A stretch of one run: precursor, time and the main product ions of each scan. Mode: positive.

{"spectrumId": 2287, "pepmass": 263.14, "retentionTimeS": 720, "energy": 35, "ms2": [[86.16, 8], [132.08, 100]]}

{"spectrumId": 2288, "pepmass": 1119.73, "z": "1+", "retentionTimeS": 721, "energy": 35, "ms2": [[827.42, 100], [910.23, 74]]}

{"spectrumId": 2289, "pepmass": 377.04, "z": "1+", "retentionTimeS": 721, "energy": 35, "ms2": [[308.01, 34], [309.02, 100]]}

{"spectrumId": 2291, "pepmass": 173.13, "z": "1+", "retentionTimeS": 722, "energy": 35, "ms2": [[89.20, 2], [109.14, 3], [117.11, 4], [127.18, 3], [130.18, 3], [131.15, 4], [132.02, 11], [145.05, 5], [155.19, 16], [156.11, 100]]}

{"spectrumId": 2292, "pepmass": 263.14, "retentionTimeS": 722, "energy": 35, "ms2": [[86.23, 8], [132.13, 100]]}

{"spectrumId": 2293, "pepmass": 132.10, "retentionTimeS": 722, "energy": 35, "ms2": [[86.12, 100]]}

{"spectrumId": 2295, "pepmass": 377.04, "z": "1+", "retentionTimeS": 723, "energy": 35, "ms2": [[307.91, 27], [308.96, 100]]}

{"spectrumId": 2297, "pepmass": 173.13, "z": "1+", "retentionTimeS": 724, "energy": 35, "ms2": [[59.13, 3], [115.23, 2], [117.05, 4], [126.93, 4], [130.36, 3], [131.21, 3], [132.05, 10], [143.15, 3], [145.16, 9], [155.25, 29], [156.22, 100]]}

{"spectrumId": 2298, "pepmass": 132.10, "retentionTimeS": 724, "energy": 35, "ms2": [[86.18, 100]]}

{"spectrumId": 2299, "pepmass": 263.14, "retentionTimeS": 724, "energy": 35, "ms2": [[86.13, 9], [132.20, 100]]}

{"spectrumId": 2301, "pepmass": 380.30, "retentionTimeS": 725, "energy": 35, "ms2": [[249.12, 16], [311.92, 100]]}

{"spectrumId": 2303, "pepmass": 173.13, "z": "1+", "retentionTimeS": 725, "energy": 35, "ms2": [[59.20, 2], [109.20, 2], [117.08, 4], [130.36, 3], [131.26, 4], [132.11, 11], [138.05, 3], [143.03, 3], [145.18, 7], [155.30, 19], [156.22, 100]]}

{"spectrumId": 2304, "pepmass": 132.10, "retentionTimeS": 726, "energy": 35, "ms2": [[86.16, 100]]}

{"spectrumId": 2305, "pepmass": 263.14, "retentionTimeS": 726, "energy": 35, "ms2": [[86.19, 9], [132.20, 100]]}

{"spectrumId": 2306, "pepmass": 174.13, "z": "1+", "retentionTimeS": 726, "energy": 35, "ms2": [[72.29, 3], [88.13, 5], [93.20, 4], [110.09, 8], [114.17, 38], [118.21, 13], [128.30, 41], [130.24, 6], [131.65, 4], [132.26, 28], [141.96, 6], [145.24, 4], [146.12, 31], [153.39, 12], [156.06, 100], [157.12, 78], [158.92, 3], [164.65, 4]]}

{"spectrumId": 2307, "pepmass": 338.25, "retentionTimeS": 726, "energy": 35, "ms2": [[132.10, 100], [151.17, 4], [207.15, 62], [320.15, 2]]}

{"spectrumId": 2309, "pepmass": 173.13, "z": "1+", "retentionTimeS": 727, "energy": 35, "ms2": [[59.29, 4], [109.00, 3], [117.24, 5], [130.29, 3], [131.36, 3], [132.12, 8], [143.19, 2], [145.10, 7], [155.34, 22], [156.24, 100]]}

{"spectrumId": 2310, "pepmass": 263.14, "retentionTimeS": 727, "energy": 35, "ms2": [[86.16, 9], [132.14, 100]]}

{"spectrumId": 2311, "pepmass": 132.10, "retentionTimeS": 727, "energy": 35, "ms2": [[86.16, 100]]}

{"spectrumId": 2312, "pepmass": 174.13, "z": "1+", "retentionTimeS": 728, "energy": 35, "ms2": [[102.14, 3], [110.20, 3], [114.24, 12], [117.89, 4], [128.10, 21], [129.56, 3], [130.19, 11], [131.56, 14], [132.24, 28], [133.00, 4], [141.88, 19], [142.78, 3], [144.24, 3], [146.26, 5], [151.35, 3], [156.16, 100], [157.16, 49], [159.41, 6]]}

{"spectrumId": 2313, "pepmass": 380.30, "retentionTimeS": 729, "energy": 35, "ms2": [[249.17, 13], [311.92, 100]]}

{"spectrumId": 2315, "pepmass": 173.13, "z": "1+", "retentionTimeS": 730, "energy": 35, "ms2": [[109.14, 4], [117.11, 4], [127.05, 2], [130.39, 3], [131.26, 7], [132.11, 9], [145.19, 10], [155.09, 13], [156.09, 100], [163.58, 6]]}

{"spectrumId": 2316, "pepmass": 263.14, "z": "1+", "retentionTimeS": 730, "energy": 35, "ms2": [[86.22, 9], [132.11, 100]]}

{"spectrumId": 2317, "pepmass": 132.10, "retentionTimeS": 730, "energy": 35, "ms2": [[86.13, 100]]}

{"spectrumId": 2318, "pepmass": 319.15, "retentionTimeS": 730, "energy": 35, "ms2": [[132.12, 100], [188.03, 4]]}

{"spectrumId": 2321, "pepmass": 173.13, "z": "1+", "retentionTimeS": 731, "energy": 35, "ms2": [[59.11, 2], [109.10, 5], [110.22, 2], [115.08, 2], [117.11, 2], [127.16, 3], [130.36, 3], [131.09, 4], [132.06, 8], [145.04, 10], [155.05, 24], [156.19, 100], [163.72, 3]]}

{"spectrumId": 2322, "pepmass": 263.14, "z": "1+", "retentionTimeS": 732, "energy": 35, "ms2": [[86.19, 8], [132.11, 100]]}

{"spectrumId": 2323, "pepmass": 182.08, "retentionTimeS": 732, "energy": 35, "ms2": [[136.12, 25], [165.06, 100]]}

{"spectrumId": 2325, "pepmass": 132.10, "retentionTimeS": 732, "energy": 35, "ms2": [[61.11, 3], [86.13, 100]]}

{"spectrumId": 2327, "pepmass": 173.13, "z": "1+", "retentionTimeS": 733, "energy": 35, "ms2": [[77.11, 2], [109.09, 19], [110.26, 3], [117.13, 4], [127.01, 6], [129.43, 6], [130.36, 6], [131.40, 5], [132.09, 6], [138.37, 2], [145.11, 10], [149.60, 3], [155.29, 24], [156.10, 100], [163.41, 7]]}

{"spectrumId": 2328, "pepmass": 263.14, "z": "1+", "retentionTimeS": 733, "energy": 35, "ms2": [[86.17, 8], [132.11, 100]]}

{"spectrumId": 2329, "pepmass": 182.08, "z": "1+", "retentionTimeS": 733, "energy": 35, "ms2": [[136.13, 25], [165.08, 100]]}

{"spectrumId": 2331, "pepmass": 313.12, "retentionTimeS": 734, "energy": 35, "ms2": [[165.18, 3], [182.13, 100]]}

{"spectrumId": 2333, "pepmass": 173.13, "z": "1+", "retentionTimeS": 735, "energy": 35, "ms2": [[109.15, 15], [127.16, 2], [130.08, 2], [132.07, 5], [145.21, 6], [155.08, 14], [156.11, 100], [163.57, 7]]}

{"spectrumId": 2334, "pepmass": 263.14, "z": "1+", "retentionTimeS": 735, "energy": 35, "ms2": [[86.16, 8], [132.08, 100]]}

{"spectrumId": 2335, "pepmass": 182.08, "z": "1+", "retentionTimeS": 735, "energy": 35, "ms2": [[136.09, 24], [165.09, 100]]}

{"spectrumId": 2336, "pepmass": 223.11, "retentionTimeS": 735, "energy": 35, "ms2": [[153.08, 6], [161.23, 3], [177.07, 30], [182.13, 3], [187.02, 2], [188.21, 3], [193.26, 5], [195.05, 17], [196.81, 3], [205.12, 18], [206.99, 100], [209.07, 5], [213.67, 2]]}

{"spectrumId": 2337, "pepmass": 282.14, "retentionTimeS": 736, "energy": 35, "ms2": [[86.26, 3], [132.12, 18], [133.10, 12], [149.20, 2], [151.06, 100], [246.14, 3], [247.34, 19], [264.57, 4], [265.28, 19]]}

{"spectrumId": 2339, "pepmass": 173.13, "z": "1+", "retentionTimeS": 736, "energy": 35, "ms2": [[59.21, 2], [109.02, 12], [127.12, 3], [130.16, 3], [131.05, 4], [132.03, 7], [145.15, 6], [155.13, 17], [156.20, 100], [163.54, 6], [164.42, 2]]}

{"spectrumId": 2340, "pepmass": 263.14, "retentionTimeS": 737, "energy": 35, "ms2": [[86.17, 8], [132.13, 100]]}

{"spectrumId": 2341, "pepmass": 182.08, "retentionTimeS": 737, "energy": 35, "ms2": [[136.09, 24], [165.09, 100]]}

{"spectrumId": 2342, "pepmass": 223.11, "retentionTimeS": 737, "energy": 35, "ms2": [[103.33, 2], [144.98, 3], [152.15, 6], [153.20, 3], [159.05, 2], [166.94, 3], [177.13, 11], [182.16, 3], [187.09, 4], [193.29, 3], [194.44, 3], [195.06, 14], [205.14, 17], [207.04, 100], [208.46, 2], [209.15, 9], [214.13, 2]]}

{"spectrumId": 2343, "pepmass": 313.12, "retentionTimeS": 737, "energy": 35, "ms2": [[182.11, 100], [247.19, 2], [285.11, 10], [295.05, 5]]}

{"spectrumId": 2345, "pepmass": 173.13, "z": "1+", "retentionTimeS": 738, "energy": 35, "ms2": [[109.06, 14], [117.18, 2], [127.08, 2], [130.15, 2], [131.02, 4], [132.08, 7], [145.13, 4], [155.24, 19], [156.18, 100], [163.74, 6]]}

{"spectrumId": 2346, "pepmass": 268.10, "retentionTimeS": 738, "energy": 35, "ms2": [[136.11, 100]]}

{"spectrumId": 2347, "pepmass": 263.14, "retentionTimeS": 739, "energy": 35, "ms2": [[86.15, 8], [132.10, 100], [217.10, 2], [244.97, 2]]}

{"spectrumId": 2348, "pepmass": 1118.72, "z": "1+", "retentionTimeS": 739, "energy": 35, "ms2": [[666.49, 100]]}

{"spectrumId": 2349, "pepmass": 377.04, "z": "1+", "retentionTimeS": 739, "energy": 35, "ms2": [[307.98, 30], [308.98, 100]]}

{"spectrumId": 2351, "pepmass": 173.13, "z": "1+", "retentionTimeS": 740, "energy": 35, "ms2": [[109.18, 5], [117.12, 3], [131.19, 3], [132.11, 14], [145.23, 4], [152.35, 2], [155.21, 18], [156.10, 100], [163.82, 5]]}

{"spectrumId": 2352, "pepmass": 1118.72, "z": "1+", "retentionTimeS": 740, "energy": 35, "ms2": [[665.31, 100]]}

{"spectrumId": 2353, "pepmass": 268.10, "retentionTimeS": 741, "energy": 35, "ms2": [[136.09, 100]]}

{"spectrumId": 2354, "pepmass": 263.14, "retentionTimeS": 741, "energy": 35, "ms2": [[86.23, 8], [132.11, 100], [216.09, 2], [217.12, 16], [245.04, 9]]}

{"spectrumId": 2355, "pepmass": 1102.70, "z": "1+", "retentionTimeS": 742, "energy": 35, "ms2": [[339.15, 7], [485.31, 22], [486.29, 22], [487.31, 6], [504.31, 6], [607.26, 10], [608.31, 10], [647.25, 23], [648.26, 29], [665.21, 100], [666.34, 91], [860.25, 6], [892.39, 11], [893.33, 6], [971.50, 10], [1044.55, 28], [1083.83, 18], [1084.68, 43]]}

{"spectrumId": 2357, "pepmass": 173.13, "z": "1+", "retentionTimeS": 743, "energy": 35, "ms2": [[127.28, 4], [131.13, 3], [132.09, 19], [145.05, 6], [155.15, 20], [156.17, 100]]}

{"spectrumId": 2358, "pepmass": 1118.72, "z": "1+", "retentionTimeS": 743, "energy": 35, "ms2": [[502.44, 30], [665.67, 100]]}

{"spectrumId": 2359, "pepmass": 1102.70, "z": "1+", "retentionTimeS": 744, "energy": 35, "ms2": [[372.22, 6], [485.30, 25], [486.31, 18], [487.22, 9], [607.24, 10], [608.21, 10], [647.23, 27], [648.34, 29], [665.25, 87], [666.37, 100], [891.53, 6], [892.38, 12], [893.32, 6], [971.52, 6], [1043.48, 7], [1044.47, 26], [1083.57, 12], [1084.63, 46]]}

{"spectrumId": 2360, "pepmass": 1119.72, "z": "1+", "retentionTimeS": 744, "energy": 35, "ms2": [[1092.81, 100]]}

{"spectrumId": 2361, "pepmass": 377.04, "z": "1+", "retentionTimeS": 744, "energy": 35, "ms2": [[307.99, 31], [308.98, 100]]}

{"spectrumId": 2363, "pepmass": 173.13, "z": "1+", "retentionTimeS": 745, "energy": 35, "ms2": [[117.17, 3], [131.37, 6], [132.05, 26], [145.21, 2], [152.54, 3], [155.14, 17], [156.11, 100]]}

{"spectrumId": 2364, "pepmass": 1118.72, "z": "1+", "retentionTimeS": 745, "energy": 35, "ms2": [[722.26, 100], [1008.72, 53]]}

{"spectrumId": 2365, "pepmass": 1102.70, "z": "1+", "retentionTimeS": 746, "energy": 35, "ms2": [[339.20, 6], [391.26, 5], [485.32, 20], [486.29, 12], [504.25, 7], [607.27, 11], [608.31, 7], [647.27, 34], [648.35, 22], [665.33, 100], [666.38, 60], [891.64, 6], [892.47, 12], [971.43, 5], [1043.37, 6], [1044.31, 15], [1083.60, 14], [1084.63, 38]]}

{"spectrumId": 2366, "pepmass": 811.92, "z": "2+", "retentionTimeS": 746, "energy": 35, "ms2": [[666.27, 14], [667.13, 8], [680.26, 50], [681.04, 25], [722.94, 9], [723.70, 7], [728.12, 8], [736.76, 100], [737.49, 62], [788.36, 15], [789.11, 9], [793.89, 15], [802.21, 9], [1065.60, 7], [1164.52, 9], [1165.55, 18], [1166.57, 10], [1222.68, 7]]}

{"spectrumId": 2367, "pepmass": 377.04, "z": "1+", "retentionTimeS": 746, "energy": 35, "ms2": [[308.01, 34], [308.96, 100]]}

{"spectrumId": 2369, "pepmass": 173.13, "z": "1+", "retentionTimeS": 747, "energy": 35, "ms2": [[127.17, 3], [131.17, 8], [132.04, 32], [145.12, 4], [149.92, 2], [152.21, 3], [155.21, 22], [156.21, 100]]}

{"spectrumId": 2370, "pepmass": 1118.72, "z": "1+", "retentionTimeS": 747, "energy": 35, "ms2": [[835.00, 100], [1038.65, 95], [1059.16, 37], [1074.95, 86]]}

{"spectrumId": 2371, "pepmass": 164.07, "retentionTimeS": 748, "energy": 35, "ms2": [[116.19, 2], [147.08, 100]]}

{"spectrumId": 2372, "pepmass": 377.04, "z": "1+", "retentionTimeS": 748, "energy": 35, "ms2": [[307.99, 31], [308.99, 100]]}

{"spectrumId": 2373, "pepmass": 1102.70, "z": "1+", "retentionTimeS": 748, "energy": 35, "ms2": [[339.24, 7], [485.27, 33], [486.25, 21], [504.30, 8], [607.41, 11], [608.44, 8], [647.28, 32], [648.34, 23], [665.28, 100], [666.35, 63], [891.44, 7], [892.42, 10], [893.27, 6], [971.43, 10], [1043.41, 12], [1044.32, 17], [1083.59, 19], [1084.59, 42]]}

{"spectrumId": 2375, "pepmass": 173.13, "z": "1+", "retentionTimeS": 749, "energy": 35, "ms2": [[59.13, 2], [116.95, 2], [130.08, 8], [131.30, 7], [132.16, 27], [145.16, 5], [155.25, 18], [156.19, 100]]}

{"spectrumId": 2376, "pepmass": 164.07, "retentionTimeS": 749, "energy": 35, "ms2": [[116.14, 2], [147.06, 100]]}

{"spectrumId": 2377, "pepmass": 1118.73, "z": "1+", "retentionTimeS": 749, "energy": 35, "ms2": [[991.73, 100]]}

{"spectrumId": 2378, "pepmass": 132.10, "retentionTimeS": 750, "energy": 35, "ms2": [[86.12, 100]]}

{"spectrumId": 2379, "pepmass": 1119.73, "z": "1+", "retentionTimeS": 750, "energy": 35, "ms2": [[616.00, 83], [776.18, 59], [1075.60, 100]]}

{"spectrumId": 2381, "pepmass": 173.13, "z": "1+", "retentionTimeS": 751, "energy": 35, "ms2": [[59.15, 2], [117.07, 4], [126.97, 3], [130.14, 5], [130.97, 2], [132.10, 31], [143.00, 2], [145.19, 5], [155.13, 18], [156.16, 100]]}

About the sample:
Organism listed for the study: Brassica oleracea var. capitata
Mass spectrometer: LTQ-FT (Thermo Fisher Scientific)
This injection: treatment: 6t compost; tissue: leaf; organism: Brassica oleracea var. capitata; cultivar: YR Seisyun
Study: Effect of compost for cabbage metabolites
